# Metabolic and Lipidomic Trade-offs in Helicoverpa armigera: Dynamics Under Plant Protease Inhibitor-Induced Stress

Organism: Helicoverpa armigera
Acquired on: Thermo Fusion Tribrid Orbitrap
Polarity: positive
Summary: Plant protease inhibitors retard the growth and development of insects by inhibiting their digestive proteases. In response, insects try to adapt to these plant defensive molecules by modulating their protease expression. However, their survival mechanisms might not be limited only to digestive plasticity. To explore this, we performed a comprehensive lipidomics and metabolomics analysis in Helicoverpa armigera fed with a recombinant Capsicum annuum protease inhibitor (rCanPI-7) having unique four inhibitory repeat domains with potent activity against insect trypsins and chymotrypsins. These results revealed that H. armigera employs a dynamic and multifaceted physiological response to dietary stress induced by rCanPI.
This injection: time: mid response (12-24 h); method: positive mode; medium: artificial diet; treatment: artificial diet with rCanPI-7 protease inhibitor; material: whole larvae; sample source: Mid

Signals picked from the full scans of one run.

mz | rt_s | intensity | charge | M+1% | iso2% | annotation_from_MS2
850.786 | 907 | 1.1e8 | 1 | 57 | 17 |
824.771 | 907 | 7.3e6 | 1 | 54 | 18 |
577.519 | 907 | 1.6e6 | - | - | - | C37H69O4+
902.865 | 907 | 1.5e6 | - | - | - |
603.535 | 907 | 1.5e6 | 1 | 45 | - | C39H71O4+
902.817 | 909 | 3.2e8 | 1 | 60 | - | TG 54:3, C57H104O6 [M+NH4]+
876.751 | 909 | 3.5e6 | - | - | - |
928.833 | 912 | 3.4e7 | 1 | 63 | - | TG 56:4, C59H106O6 [M+NH4]+
907.772 | 912 | 3.7e6 | 1 | 54 | - | C57H104O6 [M+Na]+
750.734 | 912 | 3.2e6 | 1 | 54 | 16 |
902.764 | 912 | 2.1e6 | 1 | 54 | - |
881.757 | 914 | 5.0e6 | 1 | 61 | - | C55H102O6 [M+Na]+
954.849 | 914 | 1.9e6 | 1 | 62 | - | TG 58:5, C61H108O6 [M+NH4]+
877.754 | 914 | 1.7e6 | 1 | 34 | - |
876.762 | 915 | 3.9e6 | 1 | 48 | 15 |
864.803 | 917 | 1.4e7 | 1 | 61 | 19 | TG 51:1, C54H102O6 [M+NH4]+
890.818 | 919 | 2.7e7 | 1 | 62 | - |
916.833 | 919 | 1.5e7 | 1 | 68 | - | TG 55:3, C58H106O6 [M+NH4]+
942.849 | 919 | 1.8e6 | 1 | 65 | - | TG 57:4, C60H108O6 [M+NH4]+
838.786 | 919 | 1.6e6 | 1 | 47 | 12 | TG 49:0, C52H100O6 [M+NH4]+
904.832 | 927 | 1.7e8 | 1 | 59 | - | TG 54:2, C57H106O6 [M+NH4]+
878.816 | 927 | 1.6e8 | 1 | 55 | 17 | TG 52:1, C55H104O6 [M+NH4]+
930.849 | 927 | 6.1e7 | 1 | 64 | - |
853.806 | 927 | 4.6e6 | 1 | 33 | 6 |
956.864 | 929 | 2.7e7 | 1 | 70 | - | TG 58:4, C61H110O6 [M+NH4]+
909.788 | 929 | 4.2e6 | 1 | 59 | - | C57H106O6 [M+Na]+
883.773 | 929 | 3.5e6 | - | - | - | C55H104O6 [M+Na]+
778.765 | 929 | 3.0e6 | 1 | 52 | 14 |
918.849 | 934 | 1.5e7 | 1 | 61 | - |
892.834 | 934 | 1.0e7 | 1 | 56 | 17 | TG 53:1, C56H106O6 [M+NH4]+
884.776 | 934 | 2.0e6 | 1 | 38 | - |
870.696 | 934 | 1.5e6 | - | - | - | PC 42:2, C50H96NO8P [M+H]+
970.880 | 936 | 5.7e6 | 1 | 69 | - | TG 59:4, C62H112O6 [M+NH4]+
944.865 | 936 | 5.0e6 | 1 | 67 | - | TG 57:3, C60H110O6 [M+NH4]+
906.848 | 942 | 4.7e7 | 1 | 58 | 19 | TG 54:1, C57H108O6 [M+NH4]+
932.865 | 943 | 7.0e7 | 1 | 62 | - | TG 56:2, C59H110O6 [M+NH4]+
958.880 | 943 | 4.9e7 | 1 | 68 | - | TG 58:3, C61H112O6 [M+NH4]+
984.896 | 945 | 1.7e7 | 1 | 71 | - | TG 60:4, C63H114O6 [M+NH4]+
963.835 | 945 | 2.8e6 | 1 | 70 | - | C61H112O6 [M+Na]+
872.771 | 945 | 2.4e6 | 1 | 69 | - |
